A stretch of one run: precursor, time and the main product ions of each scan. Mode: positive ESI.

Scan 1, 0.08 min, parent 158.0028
125.0024;100, 106.9919;49, 97.0075;44, 78.9971;10, 128.9506;10, 55.9348;8, 146.9612;6, 135.9452;4.

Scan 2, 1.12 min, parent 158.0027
125.0025;100, 97.0076;45, 106.9919;44, 128.9506;12, 55.9348;10, 78.9971;9, 146.9612;9, 135.9453;5, 153.9558;5, 56.9652;5.

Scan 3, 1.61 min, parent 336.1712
303.1408;100, 336.1703;38, 304.1443;28, 206.1176;22, 290.8967;15, 294.9176;14, 308.9073;14, 233.0699;12, 251.0811;8, 207.0542;5.

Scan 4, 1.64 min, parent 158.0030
125.0026;100, 106.9920;44, 97.0076;43, 128.9507;16, 55.9349;14, 146.9614;11, 78.9972;8, 135.9454;8, 84.9598;6, 153.9560;5, 112.1120;5, 56.9653;5, 125.9610;4.

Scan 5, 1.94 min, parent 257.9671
234.9515;100, 98.0964;24, 257.9673;12, 252.9619;6, 248.9403;6, 235.9508;5.

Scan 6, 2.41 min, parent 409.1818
409.1816;100, 233.0701;16, 277.0955;9, 207.0550;8, 251.0800;7, 365.1483;6, 189.0435;5, 163.0280;5, 321.1218;4, 350.1869;3, 193.0650;3, 259.0849;2, 145.0173;2, 205.0911;2, 303.1110;1, 119.0018;1, 100.9911;1, 351.1887;1, 123.0232;1, 181.0381;1, 234.0736;1, 324.1987;1.

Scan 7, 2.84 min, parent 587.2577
541.2527;100, 233.0695;54, 277.0952;45, 207.0539;33, 251.0799;27, 163.0277;17, 189.0432;17, 321.1217;14, 542.2560;12, 303.1105;8, 497.2261;8, 347.1375;7, 259.0848;7, 145.0169;6, 365.1485;5.

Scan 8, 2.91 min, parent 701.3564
701.3588;100, 221.0811;13, 70.0654;12, 86.0967;10, 229.1557;9, 293.1444;7, 354.6632;7, 454.9378;6, 494.4552;6, 133.0860;6, 57.0710;6, 200.0185;6, 129.9196;6, 179.9134;6.

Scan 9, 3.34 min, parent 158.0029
125.0024;100, 97.0076;44, 106.9919;42, 78.9972;8.

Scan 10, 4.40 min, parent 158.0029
125.0025;100, 106.9919;43, 97.0076;42, 78.9972;8, 112.1120;5.

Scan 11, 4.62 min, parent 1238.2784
407.2794;100, 353.2475;73, 427.2463;62, 408.2842;58, 429.2611;47, 389.2684;40, 354.2509;36, 629.3879;27, 371.2589;26, 390.2722;24, 243.1381;18, 307.2414;16, 372.2619;16, 629.8918;15, 335.2354;14, 428.2502;13, 628.8802;10, 417.2462;10, 416.2383;10, 628.3819;8, 408.2404;7, 399.2388;7, 408.7429;7, 430.2638;7, 630.3929;7, 425.7471;6, 271.1686;6, 336.2398;6.

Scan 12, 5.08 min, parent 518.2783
449.2575;100, 467.2681;74, 413.2364;56, 431.2466;51, 201.0464;37, 450.2609;14, 468.2709;10, 395.2252;9, 414.2393;6, 432.2509;6, 162.1125;5, 89.0597;5, 495.2634;5, 81.0700;4.

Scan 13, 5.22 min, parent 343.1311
343.1315;100, 81.0700;19, 325.2161;19, 89.0597;18, 131.0855;18, 143.0854;17, 117.0697;16, 93.0699;16, 95.0854;16, 91.0541;15, 105.0699;14, 119.0856;13, 129.0699;13, 107.0855;12, 133.0860;11, 67.0546;11, 169.1010;11, 145.1012;11, 159.1170;10, 157.1010;10, 121.1010;10, 79.0543;9, 171.1167;9, 133.1010;9, 57.0703;9, 109.1012;8, 141.0698;8, 147.1170;7.

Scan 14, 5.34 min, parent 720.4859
355.2632;100, 373.2737;98, 391.2842;60, 337.2522;32, 356.2661;11, 374.2768;11, 405.1611;10, 319.2421;8, 159.1167;7, 387.1516;7, 392.2873;6, 145.1012;5, 173.1326;5, 89.0597;4, 81.0700;4, 199.1482;4, 338.2547;4, 95.0854;4.

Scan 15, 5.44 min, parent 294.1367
271.1213;100, 289.1316;53, 245.1423;25, 227.1318;12, 253.1105;12, 56.9652;9, 243.1267;7, 272.1246;6, 263.1525;4, 225.1160;4.

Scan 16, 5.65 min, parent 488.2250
419.1774;100, 401.1669;36, 442.1931;11, 420.1805;9, 437.1878;8, 365.1430;6, 424.1824;5, 383.1555;5.

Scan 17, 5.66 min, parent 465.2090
419.1776;100, 401.1669;25, 442.1964;13, 437.1893;12, 420.1805;12, 460.2083;5, 365.1428;4, 424.1823;4.

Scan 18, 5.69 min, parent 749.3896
419.1774;100, 401.1670;50, 437.1878;12, 629.3931;12, 611.3788;10, 250.9896;9, 420.1806;8, 89.0596;7, 232.9793;6, 383.1557;6, 365.1474;5, 727.3580;4, 87.0442;4.

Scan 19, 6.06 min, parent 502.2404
415.1825;100, 433.1931;77, 397.1713;12, 416.1855;9, 379.1592;7, 434.1964;6, 451.2034;6, 438.1985;5, 456.2092;5.

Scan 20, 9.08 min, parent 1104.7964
227.2006;100, 199.1691;24, 255.2314;23, 89.0596;8, 228.2032;5.

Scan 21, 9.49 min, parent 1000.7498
227.2006;100, 255.2317;96, 199.1692;39, 283.2626;32, 228.2040;5, 256.2351;5, 57.0703;5, 89.0597;5.

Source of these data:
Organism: Homo sapiens
MS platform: Q Exactive
Study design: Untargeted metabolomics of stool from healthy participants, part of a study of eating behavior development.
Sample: extract: ethanol-water (9:1); clinical group: healthy; method: C18 RP-UHPLC, Q Exactive, positive mode; material: stool
Title: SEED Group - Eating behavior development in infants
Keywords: Metabolomics
